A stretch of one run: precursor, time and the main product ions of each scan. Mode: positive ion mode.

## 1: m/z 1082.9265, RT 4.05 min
strong (>30%): 863.4778 862.4760 839.9485 785.4399 784.9404 757.9240 572.3226 485.2377 426.2353 415.2564

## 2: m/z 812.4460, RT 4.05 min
strong (>30%): 572.3229 485.2366 379.1715 282.1837 280.1662 252.1104 197.1289 183.1476 169.1328 110.0706

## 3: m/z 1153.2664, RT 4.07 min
strong (>30%): 1144.6572 1143.6494 863.4828 862.4774 785.4496 784.9447 572.3246 426.2336 408.2245 298.1740

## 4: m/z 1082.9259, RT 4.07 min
strong (>30%): 862.4838 839.9456 785.9455 785.4423 784.9404 711.3967 485.2301 356.1899 211.1454 169.1309

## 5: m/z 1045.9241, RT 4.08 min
strong (>30%): 862.4758 783.8997 729.4034 426.2306 414.2344 373.1362 372.1518 369.1902 244.0968 169.1342

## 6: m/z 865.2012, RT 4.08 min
strong (>30%): 862.4718 730.3978 729.4012 448.2322 280.1654 252.1045 230.1124 183.1483 136.0773 110.0737

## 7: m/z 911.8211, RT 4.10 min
strong (>30%): 478.2644 379.1984 351.2018 226.1183
medium (5-30%): 591.3508 479.2665 450.2691 380.1962 352.2042 143.1169

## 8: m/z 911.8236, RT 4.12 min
strong (>30%): 478.2664 379.1979 351.2027 226.1206
medium (5-30%): 591.3497 479.2700 450.2701 380.2048 198.1217 143.1172

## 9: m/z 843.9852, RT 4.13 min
strong (>30%): 759.4794 549.3417 376.1882 354.1746 261.1225 233.1296
medium (5-30%): 552.3192 453.2486 279.1358 262.1248

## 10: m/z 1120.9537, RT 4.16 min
strong (>30%): 896.4911 862.4821 784.9391 729.4005 711.4015 598.3223 572.3253 485.2355 426.2359 243.1090

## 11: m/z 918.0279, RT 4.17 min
strong (>30%): 453.2440 436.2578 414.2350 354.1767 323.1716 226.1176 218.1125 183.1493
medium (5-30%): 648.4417 211.1450

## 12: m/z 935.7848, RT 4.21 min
strong (>30%): 890.0276 414.2321 354.1752 323.1680 226.1172 201.0880 198.1230
medium (5-30%): 889.5145 711.4000 453.2456

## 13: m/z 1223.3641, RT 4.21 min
strong (>30%): 1223.3632 414.2327 323.1732
medium (5-30%): 1186.0076 436.2533 409.2593 408.2596 211.1461 204.0843 183.1473

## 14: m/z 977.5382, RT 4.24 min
strong (>30%): 591.3473 478.2647 379.1976 351.2027
medium (5-30%): 479.2665 450.2685 380.1990 352.2035 244.1658 226.1178

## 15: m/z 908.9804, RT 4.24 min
strong (>30%): 908.9758 573.3263 381.2126 371.2253 286.1385 268.1283 185.0904
medium (5-30%): 574.3250 507.2209 399.2268

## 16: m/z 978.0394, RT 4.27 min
strong (>30%): 591.3490 479.2680 478.2663 379.1992 351.2033
medium (5-30%): 592.3555 380.1996 244.1646 244.1317 226.1168

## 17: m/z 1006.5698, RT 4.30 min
strong (>30%): 504.2462 244.1277
medium (5-30%): 890.0167 505.2505 453.2438 354.1741 323.1732 245.1297 226.1158 147.0734

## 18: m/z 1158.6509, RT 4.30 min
strong (>30%): 1158.6492 1144.6525 1143.6561 953.0355 862.4839 785.4436 784.9369 230.1125 227.1754 199.1808

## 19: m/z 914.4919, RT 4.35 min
strong (>30%): 797.4324 634.8494 634.3436 507.2234 339.2034 328.1695 245.1287 244.0925 226.1199 217.1325

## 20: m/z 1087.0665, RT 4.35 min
strong (>30%): 1087.0613 887.4591 507.2220 399.2310 381.2130 366.1410 286.1395 268.1315 204.0861 186.0769

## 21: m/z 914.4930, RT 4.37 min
strong (>30%): 656.3868 508.2289 507.2248 328.1696 245.1283 244.0925 226.1543 226.1188 217.1332 133.0602

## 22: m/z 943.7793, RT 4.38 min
strong (>30%): 376.1864 354.1767 261.1230 233.1291 226.1188 183.1495
medium (5-30%): 729.4081 299.1752 228.1346 211.1438

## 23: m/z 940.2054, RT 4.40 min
strong (>30%): 376.1873 354.1760 261.1228 233.1280 226.1172
medium (5-30%): 453.2440 436.2523 377.1916 279.1332 211.1454

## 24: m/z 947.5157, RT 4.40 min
strong (>30%): 929.4853 634.3495 507.2219 444.2445 248.1235 244.0933 231.1143 203.1201 197.1287 155.1160

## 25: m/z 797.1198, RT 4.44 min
strong (>30%): 436.2549 345.1770 226.1181
medium (5-30%): 461.2838 346.1795 323.1713 251.1530 231.0953 211.1416 183.1488

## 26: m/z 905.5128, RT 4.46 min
strong (>30%): 316.1855 197.1285 169.1329
medium (5-30%): 721.4576 608.3735 603.8471 509.3078 495.2898 479.2509 317.1905

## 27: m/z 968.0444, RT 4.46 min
strong (>30%): 507.2242 339.2017 328.1683 226.1189 197.1297
medium (5-30%): 964.5204 907.9907 454.2646 280.1604 136.0759

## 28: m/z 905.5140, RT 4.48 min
strong (>30%): 316.1861 197.1285 169.1329
medium (5-30%): 721.4576 622.3894 608.3687 603.3442 495.2905 479.2474 396.2239

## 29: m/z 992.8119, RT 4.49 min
strong (>30%): 862.4786 729.4048 572.8290 572.3251 426.2330 325.1851 280.1654 205.1179 197.1286 169.1331

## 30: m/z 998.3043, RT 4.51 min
strong (>30%): 998.3025 603.3497 509.3050 424.2606 415.2588 396.2250 298.1775 197.1271 183.1512 169.1345

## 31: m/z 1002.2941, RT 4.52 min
strong (>30%): 1002.2944 603.8451 424.2507 396.2256 325.1856 252.1075 211.1428 197.1301 169.1325
medium (5-30%): 998.3055

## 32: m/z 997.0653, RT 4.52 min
strong (>30%): 862.4777 729.4003 721.4638 325.1881 282.1806 280.1637 211.1445 197.1285 183.1469 169.1327

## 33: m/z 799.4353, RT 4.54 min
strong (>30%): 685.3549 629.3164 578.3011 453.2428 340.1632 312.1687 229.1527 226.1176
medium (5-30%): 295.1374 116.0689

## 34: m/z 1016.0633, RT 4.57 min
strong (>30%): 973.7903 622.3918 509.3071 396.2244 325.1878 268.1643 205.1188 197.1280 183.1480 169.1327

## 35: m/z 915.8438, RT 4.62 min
strong (>30%): 345.1760 226.1185
medium (5-30%): 436.2553 346.1786 328.1504 327.1645 230.1131 211.1420 198.1245 183.1507

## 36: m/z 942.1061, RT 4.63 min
strong (>30%): 572.3287 453.2451 354.1765 300.1706 226.1171 211.1443 205.1172 185.1635 183.1478 169.1321

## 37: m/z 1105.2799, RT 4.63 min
strong (>30%): 862.4769 453.2422 387.2014 369.1923 354.1757 300.1703 272.1753 226.1178 211.1425 183.1490

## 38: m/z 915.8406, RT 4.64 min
strong (>30%): 345.1749 226.1183
medium (5-30%): 494.2364 470.2422 436.2519 327.1795 325.2262 211.1440 198.1235 183.1488

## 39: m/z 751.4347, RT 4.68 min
strong (>30%): 226.1184 211.1430
medium (5-30%): 268.1693 245.1303 227.1030 226.1549 217.1343 198.1223 183.1482 169.0975

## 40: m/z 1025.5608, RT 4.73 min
strong (>30%): 345.1764 226.1186
medium (5-30%): 780.4210 697.3682 437.2624 436.2560 346.1812 328.1487 327.1687 227.1247

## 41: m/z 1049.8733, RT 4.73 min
strong (>30%): 905.4848 453.2415 354.1762 323.1716 298.2122 226.1170 211.1423 205.1175 185.1281 183.1488

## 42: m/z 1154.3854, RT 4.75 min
strong (>30%): 1072.0554 480.3147 439.2539 438.2328 411.2515 410.2388 367.2335 282.1785 268.1675 226.1185

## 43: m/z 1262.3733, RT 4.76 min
strong (>30%): 1072.0562 1071.5581 578.2958 453.2434 410.2388 340.1699 268.1654 226.1171 211.1439 183.1465

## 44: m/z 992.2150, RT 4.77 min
strong (>30%): 345.1760 226.1181
medium (5-30%): 780.4177 436.2547 346.1808 327.1641 230.1129 211.1455 198.1226 183.1483

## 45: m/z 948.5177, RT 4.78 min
strong (>30%): 948.5122 399.2222 381.2129 371.2291 286.1388 268.1288 211.1432
medium (5-30%): 507.2226 326.2065 185.0904

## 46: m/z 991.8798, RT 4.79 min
strong (>30%): 345.1754 226.1187
medium (5-30%): 780.4189 697.3696 436.2565 408.2600 346.1787 211.1440 198.1236 183.1474

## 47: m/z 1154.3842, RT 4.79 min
strong (>30%): 438.2308 410.2370 367.2328 340.1606 268.1679 244.1677 226.1175 211.1439 183.1477 169.0960

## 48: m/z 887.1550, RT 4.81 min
strong (>30%): 816.4458 815.7744 815.4407 507.2270 245.1278 226.1162 217.1312 211.1479 187.1427 183.1466

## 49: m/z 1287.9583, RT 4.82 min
strong (>30%): 938.9836 938.4931 566.3375 480.3159 453.2493 410.2374 367.2334 340.1610 226.1193 183.1470

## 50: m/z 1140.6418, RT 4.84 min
strong (>30%): 1052.5972 1051.5903 624.3696 511.2879 436.2539 226.1178 183.1483
medium (5-30%): 625.3752 426.2318 323.1723

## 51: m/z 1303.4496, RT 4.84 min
strong (>30%): 1143.6490 1052.5923 1051.6022 624.3729 511.2881 226.1189 183.1492
medium (5-30%): 440.2484 327.1652 323.1693

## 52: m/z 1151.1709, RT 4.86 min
strong (>30%): 584.3043 473.2385 410.2395 340.1692 268.1637 245.1291 226.1183 211.1427 183.1474 169.0972

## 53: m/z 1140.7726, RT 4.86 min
strong (>30%): 1052.6017 1051.5939 624.3773 511.2894 436.2580 355.2314 354.1786 323.1706 226.1192 183.1487

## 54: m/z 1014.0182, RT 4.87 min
strong (>30%): 323.1706 226.1190
medium (5-30%): 624.3712 511.2852 453.2452 436.2541 354.1780 211.1457 183.1491 169.1346

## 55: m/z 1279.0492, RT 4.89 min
strong (>30%): 1016.5428 776.4643 682.3729 480.3174 439.2534 410.2390 367.2362 326.1730 268.1650 226.1188

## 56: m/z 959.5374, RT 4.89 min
strong (>30%): 584.3090 578.3251 453.2448 410.2389 326.1726 268.1609 229.1197 226.1198 211.1437
medium (5-30%): 169.1332

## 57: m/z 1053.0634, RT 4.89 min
strong (>30%): 939.4843 938.9877 938.4827 566.3298 453.2453 340.1628 226.1184
medium (5-30%): 846.4388 425.2520 312.1674

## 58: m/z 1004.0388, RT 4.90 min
strong (>30%): 938.4868 846.4374 584.3408 340.1605 226.1186 211.1452
medium (5-30%): 939.4914 938.9832 585.3433 453.2460

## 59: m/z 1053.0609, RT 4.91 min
strong (>30%): 938.9818 938.4801 453.2435 340.1617 226.1185
medium (5-30%): 939.4890 846.4415 636.3022 566.3312 341.1629

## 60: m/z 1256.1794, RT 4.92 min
strong (>30%): 938.9902 938.4890 566.3289 480.3161 453.2430 410.2404 367.2319 340.1623 282.1821 226.1190

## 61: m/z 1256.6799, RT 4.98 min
strong (>30%): 436.2532 410.2382 226.1176 211.1439 183.1485
medium (5-30%): 453.2451 367.2357 323.1702 268.1669 198.1223

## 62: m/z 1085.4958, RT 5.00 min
strong (>30%): 436.2538 226.1185 211.1436 183.1489
medium (5-30%): 453.2473 410.2381 367.2316 358.1940 323.1703 198.1230

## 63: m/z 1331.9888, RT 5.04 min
strong (>30%): 780.4258 436.2535 345.1750 226.1190
medium (5-30%): 555.3112 346.1792 227.1191 211.1439 198.1222 183.1476

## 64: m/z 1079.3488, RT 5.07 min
strong (>30%): 226.1177 211.1451 183.1487
medium (5-30%): 566.3227 453.2464 436.2514 367.2308 340.1601 323.1725 129.1016

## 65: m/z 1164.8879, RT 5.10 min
strong (>30%): 436.2551 345.1767 226.1181
medium (5-30%): 697.3793 598.3052 511.2876 327.1649 323.1727 211.1430 183.1477

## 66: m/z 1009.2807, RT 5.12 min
strong (>30%): 226.1180 183.1492
medium (5-30%): 453.2455 436.2548 410.2395 339.2033 323.1692 245.1284 211.1429 136.0748

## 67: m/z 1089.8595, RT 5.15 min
strong (>30%): 226.1178 211.1431 183.1486
medium (5-30%): 624.3704 436.2593 410.2416 381.2118 354.1728 323.1693 198.1245

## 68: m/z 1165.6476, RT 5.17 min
strong (>30%): 566.3315 453.2422 436.2559 340.1596 226.1194 211.1429 183.1482
medium (5-30%): 1143.6595 470.2425 198.1219

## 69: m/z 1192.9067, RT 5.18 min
strong (>30%): 436.2555 381.2148 286.1415 268.1288 226.1173 211.1436
medium (5-30%): 1143.6512 624.3682 399.2204 183.1496

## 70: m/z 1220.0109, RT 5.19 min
strong (>30%): 584.3112 583.3078 410.2404 358.1968 226.1187
medium (5-30%): 938.9884 779.4331 367.2345 340.1653 227.1044

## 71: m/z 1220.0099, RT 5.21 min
strong (>30%): 583.3069 358.1974 226.1172
medium (5-30%): 584.3090 480.3186 410.2384 367.2328 340.1636 227.1012 211.1432

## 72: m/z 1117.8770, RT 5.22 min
strong (>30%): 436.2564 410.2386 354.1768 226.1189 211.1438
medium (5-30%): 566.3260 453.2423 323.1706 198.1233 183.1479

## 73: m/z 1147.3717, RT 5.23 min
strong (>30%): 436.2561 226.1184 211.1422 203.1216 183.1494
medium (5-30%): 697.3685 598.2983 354.1764 327.1668 323.1731

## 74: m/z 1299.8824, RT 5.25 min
strong (>30%): 436.2555 410.2385 323.1718 282.1815 268.1636 226.1177 211.1436 183.1496 169.1331
medium (5-30%): 624.3801

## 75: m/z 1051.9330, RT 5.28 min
strong (>30%): 436.2546 323.1696 226.1178 211.1438 183.1483
medium (5-30%): 624.3699 511.2851 453.2415 325.1859 198.1250

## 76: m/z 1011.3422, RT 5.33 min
strong (>30%): 226.1183 211.1433 183.1492
medium (5-30%): 511.2881 453.2445 354.1816 323.1746 268.1641 245.1287 198.1243

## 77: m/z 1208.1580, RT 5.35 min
strong (>30%): 583.3050 578.3026 410.2391 358.1993 226.1187 211.1436 183.1474
medium (5-30%): 473.2437 268.1632 227.1028

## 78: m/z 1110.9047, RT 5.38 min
strong (>30%): 323.1678 226.1183 211.1435 183.1506
medium (5-30%): 453.2419 436.2531 410.2400 367.2429 324.2268 268.1669

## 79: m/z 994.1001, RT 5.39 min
strong (>30%): 226.1189 211.1459 183.1489
medium (5-30%): 862.4771 598.2993 566.3276 453.2485 323.1737 227.1169 198.1234

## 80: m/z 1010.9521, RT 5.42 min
strong (>30%): 436.2509 226.1174 211.1434 183.1481
medium (5-30%): 624.3652 598.2891 323.1745 245.1293 198.1249 169.0964

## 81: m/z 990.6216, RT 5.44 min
strong (>30%): 323.1723 226.1176 211.1426 183.1471 136.0754
medium (5-30%): 624.3698 511.2875 436.2493 340.1636 282.1863

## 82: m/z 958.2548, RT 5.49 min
strong (>30%): 226.1185 211.1438 183.1475
medium (5-30%): 511.2878 453.2372 354.1783 318.1478 261.1241 227.1030 169.1344

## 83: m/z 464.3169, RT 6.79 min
strong (>30%): 292.3005
medium (5-30%): 464.3126 390.2788 385.2942 312.3177 311.3148 310.3109 293.3051 216.0013 135.0403

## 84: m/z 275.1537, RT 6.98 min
strong (>30%): 275.1524
medium (5-30%): 257.1424 239.1304 84.9599
weak (<5%): 256.2659 240.1404 188.0051 150.0903 129.0225 116.9526

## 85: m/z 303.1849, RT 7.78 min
strong (>30%): 303.1829
medium (5-30%): 285.1778 271.8993 267.1629 247.0828 223.8247 123.0072 98.0610
weak (<5%): 277.0235 209.8821

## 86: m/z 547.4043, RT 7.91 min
strong (>30%): 329.1988 312.1943 311.1898
medium (5-30%): 460.7275 417.1595 351.4332 330.2013 317.1384 293.1815 285.0627

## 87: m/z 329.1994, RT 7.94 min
strong (>30%): 329.2034 311.1922
medium (5-30%): 312.1910 293.1835 245.1623 172.1282 149.0588 146.1066 145.0640 105.0394

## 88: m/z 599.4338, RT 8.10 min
strong (>30%): 337.2041
medium (5-30%): 355.2159 338.2073 319.1951
weak (<5%): 320.1968

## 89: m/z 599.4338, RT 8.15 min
strong (>30%): 337.2051
medium (5-30%): 356.2203 355.2170 339.2129 338.2066 320.1993 319.1951

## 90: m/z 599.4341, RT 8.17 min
strong (>30%): 337.2042
medium (5-30%): 356.2202 355.2171 338.2060 319.1934
weak (<5%): 320.1974

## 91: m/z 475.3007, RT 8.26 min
strong (>30%): 363.1752 307.1096 251.0469
medium (5-30%): 381.1752 364.1746 328.1947 308.1076 273.9394 252.0458 191.9748

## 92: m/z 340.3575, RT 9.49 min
strong (>30%): 340.3595
medium (5-30%): 338.3429 175.1217 100.1038 88.0771
weak (<5%): 163.0770

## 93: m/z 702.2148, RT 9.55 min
strong (>30%): 359.0295 355.0696 299.0643 223.0642
medium (5-30%): 429.0906 357.0680 356.0723 341.0180 285.0112 225.0427

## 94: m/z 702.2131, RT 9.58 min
strong (>30%): 359.0327 356.0702 355.0707 299.0633 225.0432 223.0631
medium (5-30%): 429.0854 371.0991 360.0318 357.0687

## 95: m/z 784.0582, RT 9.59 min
strong (>30%): 184.0747
medium (5-30%): 679.4626 621.4251 603.5374 448.3043 389.2493 291.2242 175.1341 117.0891 115.0753

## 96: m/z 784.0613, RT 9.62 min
strong (>30%): 184.0736
medium (5-30%): 698.9559 621.4051 619.3993 603.5333 561.3566 505.3300 447.2990 389.2494 284.8146

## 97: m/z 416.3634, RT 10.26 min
strong (>30%): 416.3661 151.0757
medium (5-30%): 191.1059 177.0894 152.0826 150.0689
weak (<5%): 205.1199 193.1075 164.0797 153.0789

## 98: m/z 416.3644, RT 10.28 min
strong (>30%): 151.0750
medium (5-30%): 416.3672 191.1062 177.0906 152.0813 150.0666 123.0769
weak (<5%): 176.0874 164.0830

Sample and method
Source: Homo sapiens
Acquired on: maXis
Sample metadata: clinical group: healthy; material: breast milk; method: positive ESI, C18 RP-UPLC, maXis Impact, 5 uL injection; extract: methanol-water (4:1)
